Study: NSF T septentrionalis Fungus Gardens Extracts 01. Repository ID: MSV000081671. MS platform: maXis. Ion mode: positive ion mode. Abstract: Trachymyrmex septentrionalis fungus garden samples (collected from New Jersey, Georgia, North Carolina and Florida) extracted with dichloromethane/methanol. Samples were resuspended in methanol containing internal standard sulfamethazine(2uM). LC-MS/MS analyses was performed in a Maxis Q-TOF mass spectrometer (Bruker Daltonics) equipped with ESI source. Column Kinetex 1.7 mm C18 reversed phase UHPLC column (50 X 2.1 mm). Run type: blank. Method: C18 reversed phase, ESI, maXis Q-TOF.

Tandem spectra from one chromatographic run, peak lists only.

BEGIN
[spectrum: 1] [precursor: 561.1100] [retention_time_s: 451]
m/z (Th)	Relative
561.103	1.00
357.075	0.28
301.053	0.23
503.331	0.22
502.320	0.22
227.066	0.21
355.072	0.21
227.029	0.20
443.251	0.20
287.003	0.19
356.083	0.19
355.131	0.18
229.029	0.17
282.045	0.16
337.198	0.16
403.981	0.15
350.257	0.15
224.954	0.14
300.059	0.14
510.189	0.14
225.059	0.14
486.273	0.14
502.283	0.14
287.195	0.13
559.492	0.13
209.039	0.12
298.348	0.12
477.412	0.11
233.105	0.11
421.030	0.10
226.059	0.10
475.399	0.08
358.071	0.08
439.208	0.07
552.194	0.06
END

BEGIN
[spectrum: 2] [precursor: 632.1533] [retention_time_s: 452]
m/z (Th)	Relative
359.029	1.00
341.017	0.47
355.070	0.46
285.014	0.40
223.064	0.36
299.061	0.28
415.037	0.26
360.025	0.25
356.073	0.19
417.035	0.18
225.040	0.17
357.052	0.15
344.973	0.14
358.054	0.12
416.043	0.12
418.995	0.11
286.000	0.10
300.065	0.10
418.043	0.09
361.029	0.09
263.241	0.08
371.095	0.08
283.024	0.08
226.046	0.08
326.967	0.07
343.989	0.07
435.051	0.07
343.031	0.07
627.856	0.07
341.088	0.06
385.951	0.06
431.056	0.06
258.966	0.06
337.094	0.06
303.016	0.06
512.755	0.05
END

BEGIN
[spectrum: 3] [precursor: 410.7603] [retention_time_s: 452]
m/z (Th)	Relative
337.203	1.00
319.197	0.24
338.205	0.17
355.216	0.14
339.213	0.13
320.195	0.08
356.220	0.07
355.164	0.05
223.131	0.05
301.143	0.04
268.904	0.04
344.122	0.04
240.032	0.04
243.212	0.04
END

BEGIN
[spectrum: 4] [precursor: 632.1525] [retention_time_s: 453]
m/z (Th)	Relative
359.027	1.00
357.071	0.59
341.017	0.42
356.077	0.40
355.070	0.34
285.001	0.31
360.034	0.25
389.257	0.21
223.069	0.20
303.033	0.20
299.062	0.20
267.000	0.19
243.044	0.18
373.075	0.17
225.038	0.17
286.003	0.17
283.032	0.17
340.281	0.17
397.020	0.15
415.045	0.15
502.326	0.15
171.078	0.15
226.044	0.14
361.024	0.14
371.086	0.13
344.977	0.13
415.020	0.13
287.004	0.13
453.190	0.13
269.178	0.13
503.333	0.13
224.063	0.12
297.080	0.12
461.939	0.12
211.145	0.12
541.242	0.12
END

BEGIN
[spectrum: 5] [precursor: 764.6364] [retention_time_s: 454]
m/z (Th)	Relative
576.511	1.00
764.638	0.81
575.499	0.62
502.410	0.52
761.611	0.47
577.510	0.45
760.611	0.40
498.373	0.33
762.617	0.30
499.377	0.22
500.390	0.21
503.413	0.16
337.284	0.14
236.147	0.14
673.533	0.14
239.236	0.13
184.068	0.13
578.521	0.13
263.237	0.11
313.272	0.10
200.125	0.08
480.371	0.07
260.050	0.07
497.777	0.07
479.756	0.06
502.324	0.06
738.497	0.06
240.237	0.06
745.381	0.06
597.474	0.06
599.509	0.06
659.396	0.06
688.577	0.06
430.802	0.06
687.605	0.06
762.501	0.06
END

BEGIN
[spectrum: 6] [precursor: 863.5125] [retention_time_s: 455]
m/z (Th)	Relative
805.558	1.00
804.555	0.94
745.476	0.81
502.325	0.57
621.480	0.37
746.482	0.34
806.551	0.30
184.070	0.20
599.515	0.19
337.208	0.16
623.486	0.16
600.495	0.14
283.025	0.13
622.469	0.13
660.737	0.13
502.286	0.12
503.333	0.11
544.391	0.11
265.094	0.11
804.359	0.11
450.731	0.10
226.998	0.10
693.465	0.10
284.024	0.10
381.307	0.10
223.096	0.09
761.476	0.09
508.103	0.09
359.238	0.09
263.047	0.08
601.518	0.08
195.143	0.08
639.787	0.08
827.203	0.08
576.257	0.07
740.428	0.07
END

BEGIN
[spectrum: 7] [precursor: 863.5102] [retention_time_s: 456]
m/z (Th)	Relative
804.548	1.00
805.557	0.63
745.472	0.57
746.474	0.40
502.330	0.22
621.484	0.21
599.487	0.13
184.073	0.11
503.347	0.09
521.338	0.09
465.255	0.09
206.053	0.08
826.496	0.08
265.008	0.08
579.254	0.08
600.510	0.08
578.257	0.07
622.504	0.07
806.569	0.07
649.372	0.07
739.431	0.07
357.262	0.07
424.995	0.07
203.075	0.07
821.085	0.07
745.989	0.06
861.563	0.06
473.200	0.06
859.493	0.06
567.208	0.06
737.905	0.06
749.482	0.06
754.580	0.06
601.512	0.06
754.851	0.06
825.324	0.06
END

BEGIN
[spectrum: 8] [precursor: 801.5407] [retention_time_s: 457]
m/z (Th)	Relative
745.477	1.00
621.486	0.75
746.482	0.40
502.324	0.26
622.492	0.24
801.538	0.20
711.421	0.17
599.503	0.14
661.417	0.12
503.328	0.10
712.432	0.08
717.453	0.07
575.499	0.06
405.154	0.06
597.487	0.06
713.437	0.06
774.046	0.06
444.255	0.06
661.928	0.06
755.475	0.06
553.351	0.05
745.346	0.05
769.365	0.05
277.217	0.05
648.332	0.04
465.234	0.04
669.392	0.04
619.452	0.04
362.174	0.04
601.498	0.04
END

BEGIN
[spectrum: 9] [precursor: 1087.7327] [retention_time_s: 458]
m/z (Th)	Relative
666.636	1.00
667.642	0.74
804.548	0.51
538.488	0.33
523.471	0.29
422.117	0.21
323.002	0.19
738.429	0.18
578.254	0.17
857.504	0.17
806.834	0.15
575.491	0.14
973.444	0.14
745.482	0.13
184.065	0.13
710.364	0.13
184.083	0.13
537.490	0.13
1028.332	0.13
286.242	0.12
535.458	0.12
299.261	0.12
499.309	0.12
671.169	0.12
972.481	0.12
278.913	0.12
535.571	0.11
1085.751	0.11
370.090	0.11
806.585	0.11
585.446	0.10
668.080	0.10
668.369	0.10
621.484	0.10
743.461	0.09
790.464	0.09
END

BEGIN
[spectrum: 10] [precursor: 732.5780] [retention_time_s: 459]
m/z (Th)	Relative
474.378	1.00
498.375	0.36
732.579	0.36
480.365	0.32
472.360	0.30
456.369	0.17
499.378	0.13
470.356	0.12
730.570	0.09
236.143	0.09
393.297	0.06
278.222	0.06
225.039	0.06
664.650	0.06
444.716	0.06
574.500	0.06
474.454	0.05
328.123	0.05
621.551	0.04
474.981	0.04
476.118	0.04
324.323	0.04
543.277	0.04
643.472	0.04
184.069	0.04
319.249	0.04
END

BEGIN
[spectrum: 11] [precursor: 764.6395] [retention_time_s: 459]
m/z (Th)	Relative
576.503	1.00
764.639	0.91
498.378	0.59
577.511	0.51
761.612	0.49
575.505	0.45
762.619	0.34
760.603	0.33
500.388	0.22
502.407	0.18
499.379	0.17
480.360	0.14
236.145	0.13
503.424	0.12
481.362	0.08
502.326	0.07
351.261	0.06
264.247	0.06
578.515	0.06
338.285	0.06
239.242	0.06
761.518	0.06
576.577	0.06
484.400	0.06
184.072	0.06
184.088	0.05
240.242	0.05
673.533	0.05
491.176	0.04
END

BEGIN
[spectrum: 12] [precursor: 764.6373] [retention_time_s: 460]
m/z (Th)	Relative
764.636	1.00
576.507	0.97
761.615	0.53
575.502	0.44
577.511	0.38
762.619	0.38
502.407	0.36
760.606	0.34
498.380	0.33
480.371	0.16
499.381	0.16
263.235	0.15
184.073	0.12
500.389	0.11
313.270	0.09
762.491	0.07
531.271	0.06
674.550	0.06
503.425	0.06
239.236	0.06
189.163	0.05
264.242	0.05
236.150	0.05
351.271	0.05
207.021	0.04
500.474	0.04
484.400	0.04
337.288	0.04
438.091	0.04
673.531	0.04
314.278	0.04
227.027	0.04
END

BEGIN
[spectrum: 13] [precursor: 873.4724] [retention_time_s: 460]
m/z (Th)	Relative
502.330	1.00
337.207	0.80
319.195	0.50
503.324	0.47
184.076	0.36
297.085	0.32
443.259	0.30
760.470	0.29
873.468	0.27
296.919	0.24
582.322	0.22
622.485	0.21
457.746	0.21
600.490	0.21
341.198	0.21
590.438	0.21
502.275	0.21
559.237	0.20
576.524	0.20
745.477	0.20
852.094	0.19
275.116	0.19
408.231	0.19
783.179	0.18
249.168	0.16
485.233	0.16
761.502	0.16
453.418	0.16
579.367	0.16
817.743	0.16
709.719	0.15
196.094	0.15
258.133	0.15
621.493	0.15
461.365	0.14
631.468	0.14
END

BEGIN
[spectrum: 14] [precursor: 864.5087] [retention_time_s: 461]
m/z (Th)	Relative
621.484	1.00
804.551	0.74
745.471	0.72
805.563	0.67
806.556	0.33
599.499	0.32
746.471	0.25
601.526	0.22
820.512	0.21
622.479	0.20
502.323	0.20
535.963	0.14
826.458	0.13
827.472	0.12
812.510	0.12
417.183	0.11
586.357	0.11
747.498	0.11
369.345	0.11
695.461	0.10
580.279	0.10
283.269	0.10
184.076	0.10
411.350	0.10
830.473	0.09
503.320	0.09
597.475	0.09
524.306	0.09
602.509	0.09
521.296	0.09
309.152	0.09
521.803	0.08
784.470	0.08
355.199	0.08
507.277	0.08
745.559	0.08
END

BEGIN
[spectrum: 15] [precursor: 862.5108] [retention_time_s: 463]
m/z (Th)	Relative
804.553	1.00
745.480	0.47
621.482	0.39
805.554	0.37
746.480	0.23
283.021	0.16
262.050	0.14
601.512	0.12
599.501	0.11
820.506	0.10
622.492	0.09
806.556	0.09
826.455	0.09
857.475	0.07
503.332	0.07
827.441	0.07
602.526	0.06
194.117	0.06
858.510	0.06
370.221	0.06
747.487	0.06
321.225	0.05
382.695	0.05
284.021	0.05
577.499	0.05
265.259	0.05
671.528	0.05
502.323	0.04
544.365	0.04
579.254	0.04
565.160	0.04
576.500	0.04
623.530	0.04
473.230	0.04
319.167	0.04
600.484	0.04
END

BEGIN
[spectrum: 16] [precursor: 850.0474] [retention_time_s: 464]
m/z (Th)	Relative
808.003	1.00
575.502	0.51
809.001	0.23
576.505	0.18
808.122	0.07
504.339	0.05
635.328	0.05
577.497	0.04
754.527	0.04
337.275	0.04
655.982	0.04
END

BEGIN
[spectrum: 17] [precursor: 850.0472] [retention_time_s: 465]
m/z (Th)	Relative
808.000	1.00
575.503	0.57
809.009	0.27
576.506	0.08
804.551	0.05
258.146	0.04
847.101	0.04
END

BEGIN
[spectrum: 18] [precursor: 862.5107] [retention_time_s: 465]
m/z (Th)	Relative
804.549	1.00
621.484	0.71
745.478	0.67
805.558	0.41
746.478	0.35
502.331	0.19
283.014	0.19
858.509	0.16
600.505	0.16
599.509	0.15
576.502	0.12
806.567	0.11
263.235	0.11
504.337	0.11
503.341	0.10
465.234	0.09
524.304	0.08
262.059	0.08
225.057	0.08
826.443	0.08
601.534	0.07
359.284	0.07
337.266	0.07
256.956	0.07
748.479	0.07
812.422	0.07
773.061	0.06
561.503	0.06
305.149	0.06
577.541	0.06
773.414	0.06
320.092	0.06
462.950	0.06
467.275	0.06
264.061	0.06
184.970	0.05
END

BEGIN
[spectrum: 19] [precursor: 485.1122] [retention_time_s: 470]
m/z (Th)	Relative
485.115	1.00
301.057	0.69
227.039	0.51
225.046	0.42
283.049	0.30
223.064	0.26
302.058	0.23
299.061	0.21
300.060	0.17
284.048	0.17
226.044	0.16
226.057	0.14
287.006	0.11
281.053	0.10
224.065	0.08
229.020	0.07
282.053	0.06
208.031	0.06
361.022	0.06
268.996	0.05
285.025	0.05
228.040	0.04
288.003	0.04
207.034	0.04
319.074	0.04
267.007	0.04
209.009	0.04
177.990	0.04
303.058	0.04
227.998	0.04
228.025	0.03
287.045	0.03
190.997	0.03
245.054	0.03
230.020	0.03
357.072	0.03
END

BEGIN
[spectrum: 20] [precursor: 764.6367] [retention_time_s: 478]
m/z (Th)	Relative
764.638	1.00
762.616	0.53
576.505	0.52
761.608	0.42
760.607	0.40
498.378	0.39
575.503	0.29
502.411	0.23
499.384	0.13
577.509	0.12
500.390	0.12
503.412	0.10
184.074	0.10
673.531	0.07
480.361	0.06
481.375	0.06
236.151	0.05
761.476	0.04
496.353	0.04
601.511	0.04
350.270	0.04
501.389	0.03
762.467	0.03
623.515	0.03
674.533	0.03
218.133	0.03
210.163	0.03
504.248	0.03
263.250	0.03
497.357	0.03
504.406	0.03
724.500	0.03
599.491	0.03
482.392	0.02
239.238	0.02
578.524	0.02
END

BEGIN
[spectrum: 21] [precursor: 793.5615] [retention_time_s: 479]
m/z (Th)	Relative
184.072	1.00
782.578	0.46
621.487	0.39
783.571	0.35
745.479	0.31
746.481	0.27
575.503	0.18
789.617	0.13
747.488	0.12
784.579	0.12
778.544	0.11
622.487	0.11
502.321	0.09
194.128	0.08
790.042	0.08
680.644	0.07
747.952	0.07
791.619	0.06
491.739	0.06
693.181	0.06
661.416	0.05
439.336	0.05
791.330	0.05
644.221	0.05
305.221	0.05
582.561	0.05
736.529	0.05
791.373	0.05
427.184	0.05
300.267	0.05
599.508	0.04
783.782	0.04
711.434	0.04
503.324	0.04
655.283	0.04
473.191	0.04
END

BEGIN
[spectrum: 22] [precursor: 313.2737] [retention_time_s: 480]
m/z (Th)	Relative
283.030	1.00
267.000	0.73
299.060	0.55
225.043	0.47
265.020	0.42
284.029	0.31
281.049	0.26
207.031	0.16
267.997	0.14
300.064	0.14
248.990	0.13
266.016	0.13
268.999	0.13
285.023	0.10
227.025	0.10
228.999	0.08
226.042	0.07
303.031	0.06
286.014	0.06
301.066	0.05
249.993	0.05
247.011	0.05
191.003	0.05
282.051	0.04
END

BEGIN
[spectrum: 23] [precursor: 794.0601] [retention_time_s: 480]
m/z (Th)	Relative
184.073	1.00
782.566	0.66
745.481	0.31
783.590	0.21
711.419	0.19
622.481	0.18
784.585	0.15
621.484	0.14
790.539	0.12
746.478	0.12
754.458	0.11
599.511	0.10
621.524	0.08
467.213	0.08
240.247	0.08
440.243	0.08
790.579	0.07
684.518	0.07
682.981	0.07
714.430	0.07
780.563	0.07
600.498	0.07
362.171	0.07
576.501	0.06
748.778	0.06
609.419	0.06
765.974	0.06
281.948	0.06
682.647	0.06
781.549	0.06
747.473	0.05
637.416	0.05
773.015	0.05
184.048	0.05
758.629	0.05
792.113	0.05
END

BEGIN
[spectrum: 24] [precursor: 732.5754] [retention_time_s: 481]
m/z (Th)	Relative
474.379	1.00
498.381	0.75
732.576	0.64
472.360	0.41
236.147	0.23
480.363	0.22
470.345	0.16
456.365	0.13
454.350	0.11
473.374	0.09
496.356	0.08
184.073	0.06
643.488	0.06
471.347	0.06
499.377	0.05
501.129	0.05
601.519	0.05
322.312	0.04
667.449	0.04
481.376	0.04
END

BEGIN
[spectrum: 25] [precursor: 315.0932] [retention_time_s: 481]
m/z (Th)	Relative
283.029	1.00
266.999	0.74
299.062	0.69
225.043	0.54
265.020	0.41
284.030	0.30
267.999	0.29
248.990	0.28
281.049	0.23
300.062	0.22
285.025	0.17
229.003	0.16
226.040	0.14
268.995	0.13
227.023	0.12
301.063	0.11
249.987	0.09
266.017	0.07
228.022	0.06
208.029	0.05
282.051	0.05
207.028	0.05
223.025	0.05
269.997	0.05
END

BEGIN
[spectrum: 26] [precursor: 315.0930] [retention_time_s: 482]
m/z (Th)	Relative
283.028	1.00
299.061	0.83
267.000	0.74
284.029	0.50
225.040	0.49
265.022	0.36
226.040	0.34
268.998	0.30
285.026	0.29
300.060	0.28
281.052	0.23
207.032	0.20
249.987	0.15
229.033	0.12
229.001	0.12
227.021	0.11
286.030	0.09
301.062	0.09
209.009	0.08
212.014	0.08
247.019	0.08
179.002	0.08
248.986	0.08
193.984	0.07
213.033	0.07
270.994	0.06
223.030	0.06
267.993	0.06
274.984	0.06
298.921	0.05
266.014	0.05
225.075	0.05
264.981	0.05
259.969	0.05
END

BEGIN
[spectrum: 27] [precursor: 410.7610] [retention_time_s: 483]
m/z (Th)	Relative
337.206	1.00
319.194	0.47
338.211	0.30
320.200	0.22
355.209	0.15
319.339	0.10
239.102	0.08
321.218	0.07
337.861	0.07
320.097	0.07
281.085	0.07
321.196	0.06
339.216	0.06
337.167	0.06
408.324	0.06
356.249	0.05
257.093	0.05
353.198	0.04
END

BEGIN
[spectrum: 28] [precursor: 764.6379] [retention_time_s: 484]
m/z (Th)	Relative
764.638	1.00
576.507	0.56
761.612	0.44
762.622	0.44
575.504	0.31
498.376	0.29
502.411	0.25
760.606	0.25
577.510	0.17
499.379	0.17
236.149	0.11
500.389	0.09
503.414	0.08
480.363	0.07
578.506	0.06
263.241	0.06
313.271	0.06
184.079	0.06
484.412	0.04
481.372	0.04
482.379	0.04
314.273	0.03
337.283	0.03
338.283	0.03
485.403	0.03
351.276	0.02
501.396	0.02
239.238	0.02
END

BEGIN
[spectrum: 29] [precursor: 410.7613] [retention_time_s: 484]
m/z (Th)	Relative
337.205	1.00
319.193	0.71
338.203	0.19
355.223	0.15
232.122	0.11
320.200	0.09
181.031	0.08
229.099	0.08
303.222	0.07
408.453	0.07
184.074	0.07
319.257	0.06
319.308	0.06
301.140	0.06
323.176	0.06
263.232	0.06
356.225	0.06
257.221	0.05
339.201	0.05
274.112	0.05
293.764	0.05
224.106	0.04
377.269	0.04
318.175	0.04
341.194	0.04
297.799	0.04
END

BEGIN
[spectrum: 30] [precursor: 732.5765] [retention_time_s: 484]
m/z (Th)	Relative
474.375	1.00
732.574	0.61
498.379	0.60
472.363	0.31
236.148	0.27
456.371	0.16
470.342	0.13
480.380	0.11
473.365	0.07
499.379	0.06
200.125	0.06
471.351	0.05
194.045	0.04
475.371	0.04
591.519	0.04
482.264	0.04
END

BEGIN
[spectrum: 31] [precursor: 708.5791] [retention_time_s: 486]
m/z (Th)	Relative
708.576	1.00
706.557	0.47
446.348	0.25
418.990	0.22
474.376	0.21
470.336	0.20
400.982	0.14
472.363	0.13
498.380	0.12
359.031	0.11
281.054	0.10
341.024	0.10
420.005	0.10
355.070	0.10
225.058	0.10
299.060	0.09
490.184	0.08
553.145	0.08
480.373	0.08
479.370	0.08
571.813	0.07
417.024	0.07
421.999	0.07
359.067	0.07
463.130	0.07
431.021	0.07
415.039	0.06
267.118	0.06
546.072	0.06
221.080	0.06
326.968	0.06
254.197	0.06
300.066	0.06
371.097	0.06
357.081	0.06
418.053	0.06
END

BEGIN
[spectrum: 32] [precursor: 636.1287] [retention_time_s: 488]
m/z (Th)	Relative
636.128	1.00
357.071	0.20
358.067	0.18
356.068	0.15
362.023	0.11
326.046	0.11
359.065	0.11
282.053	0.10
489.321	0.09
267.004	0.08
225.060	0.08
287.167	0.08
285.051	0.06
620.329	0.06
300.080	0.06
185.077	0.05
362.309	0.05
360.030	0.05
561.982	0.05
559.219	0.05
431.080	0.04
299.058	0.04
633.441	0.04
634.571	0.03
END

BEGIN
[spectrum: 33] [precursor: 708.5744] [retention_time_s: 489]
m/z (Th)	Relative
708.573	1.00
446.346	0.30
706.557	0.21
470.344	0.19
236.150	0.17
455.359	0.14
473.366	0.13
454.342	0.11
447.349	0.10
352.731	0.09
474.389	0.09
480.369	0.09
472.349	0.08
498.372	0.08
195.058	0.07
680.645	0.07
239.118	0.07
480.312	0.07
691.566	0.06
327.163	0.06
471.342	0.06
245.096	0.06
296.199	0.06
256.145	0.06
475.393	0.06
397.722	0.06
444.332	0.06
564.501	0.06
208.117	0.05
705.594	0.05
545.346	0.05
680.870	0.05
498.416	0.05
420.981	0.05
691.398	0.05
369.275	0.05
END

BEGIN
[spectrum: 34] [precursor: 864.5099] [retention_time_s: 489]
m/z (Th)	Relative
804.548	1.00
805.557	0.39
745.478	0.32
622.485	0.21
621.481	0.21
806.548	0.17
262.051	0.14
747.475	0.09
806.614	0.08
661.410	0.08
746.481	0.07
737.613	0.07
503.331	0.07
599.500	0.06
502.323	0.06
602.536	0.06
177.160	0.06
580.177	0.06
289.124	0.06
440.256	0.06
335.261	0.06
340.295	0.05
286.993	0.05
582.425	0.05
546.767	0.05
537.296	0.05
782.560	0.05
339.208	0.05
524.297	0.05
231.075	0.05
295.227	0.05
520.116	0.05
301.066	0.05
293.175	0.04
561.321	0.04
580.261	0.04
END

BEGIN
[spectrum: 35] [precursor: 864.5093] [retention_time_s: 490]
m/z (Th)	Relative
804.549	1.00
745.473	0.53
805.559	0.51
621.490	0.50
599.505	0.26
502.328	0.25
746.475	0.20
806.556	0.18
184.075	0.16
262.053	0.14
622.492	0.14
826.450	0.13
747.484	0.12
440.250	0.12
601.522	0.11
256.135	0.11
283.254	0.10
603.551	0.10
763.484	0.10
780.550	0.10
261.228	0.09
862.542	0.09
364.017	0.08
802.046	0.07
307.166	0.07
355.199	0.07
402.143	0.07
395.334	0.07
604.277	0.07
618.035	0.07
285.039	0.06
778.481	0.06
536.965	0.06
550.363	0.06
600.509	0.06
711.497	0.06
END

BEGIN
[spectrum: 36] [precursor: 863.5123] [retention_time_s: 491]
m/z (Th)	Relative
804.554	1.00
621.482	0.73
745.477	0.69
805.552	0.61
746.485	0.61
599.505	0.29
861.131	0.25
806.554	0.25
603.528	0.22
262.053	0.19
502.331	0.19
622.485	0.18
747.469	0.18
467.314	0.14
575.508	0.11
283.029	0.10
285.026	0.10
285.059	0.09
580.361	0.09
439.244	0.09
440.246	0.09
212.129	0.09
563.833	0.09
573.490	0.09
744.420	0.08
623.489	0.08
400.318	0.08
860.692	0.08
619.478	0.07
313.296	0.07
372.086	0.07
578.260	0.07
861.593	0.07
465.236	0.07
639.278	0.07
576.497	0.06
END

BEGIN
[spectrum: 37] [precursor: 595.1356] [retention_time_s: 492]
m/z (Th)	Relative
299.060	1.00
355.069	0.39
225.046	0.37
281.052	0.34
300.065	0.23
285.008	0.22
356.066	0.20
301.056	0.12
229.024	0.11
226.040	0.10
223.071	0.10
209.009	0.09
373.072	0.09
211.140	0.09
315.235	0.09
182.155	0.09
286.016	0.08
271.237	0.08
297.198	0.07
219.892	0.07
282.055	0.07
207.037	0.07
227.014	0.07
303.025	0.07
357.090	0.06
324.223	0.06
363.341	0.06
351.068	0.06
265.026	0.06
267.001	0.06
283.021	0.05
530.856	0.05
593.362	0.05
377.078	0.05
578.489	0.04
END

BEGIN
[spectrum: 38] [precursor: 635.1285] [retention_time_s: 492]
m/z (Th)	Relative
635.126	1.00
357.066	0.18
301.062	0.13
356.070	0.12
355.068	0.10
300.065	0.09
225.039	0.08
223.066	0.08
227.040	0.07
299.060	0.06
225.061	0.06
359.063	0.06
343.017	0.05
283.045	0.05
431.090	0.05
281.052	0.04
375.076	0.04
224.057	0.03
302.070	0.03
358.063	0.03
357.150	0.03
286.993	0.03
284.052	0.03
361.022	0.03
374.237	0.03
418.040	0.03
617.120	0.03
175.148	0.03
336.034	0.03
227.062	0.03
600.452	0.02
229.161	0.02
265.162	0.02
305.025	0.02
296.194	0.02
593.528	0.02
END

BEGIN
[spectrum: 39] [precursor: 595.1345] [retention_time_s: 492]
m/z (Th)	Relative
299.060	1.00
281.050	0.68
300.063	0.50
355.067	0.49
223.065	0.47
225.041	0.40
301.061	0.35
356.069	0.31
226.053	0.24
283.043	0.20
268.997	0.14
285.012	0.14
240.114	0.13
329.097	0.13
593.361	0.13
373.078	0.12
321.213	0.12
266.991	0.11
303.016	0.11
373.001	0.11
184.071	0.10
551.504	0.10
593.258	0.10
567.023	0.10
319.191	0.09
207.028	0.08
452.449	0.08
227.030	0.08
301.728	0.08
592.605	0.07
224.054	0.07
564.481	0.06
495.223	0.05
533.242	0.05
357.059	0.05
593.098	0.04
END

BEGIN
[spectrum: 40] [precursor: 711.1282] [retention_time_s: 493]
m/z (Th)	Relative
708.578	1.00
711.125	0.95
709.583	0.41
446.340	0.26
474.374	0.25
575.494	0.25
359.037	0.16
475.386	0.15
693.122	0.15
472.370	0.14
447.342	0.13
573.494	0.13
707.572	0.13
473.365	0.12
355.073	0.11
358.059	0.11
428.335	0.11
345.982	0.11
417.028	0.11
449.207	0.11
357.069	0.10
480.430	0.10
439.006	0.10
456.660	0.09
288.020	0.09
320.195	0.09
361.033	0.09
224.100	0.09
224.074	0.09
415.046	0.08
221.219	0.08
396.043	0.08
356.076	0.08
499.387	0.08
709.128	0.08
226.039	0.08
END
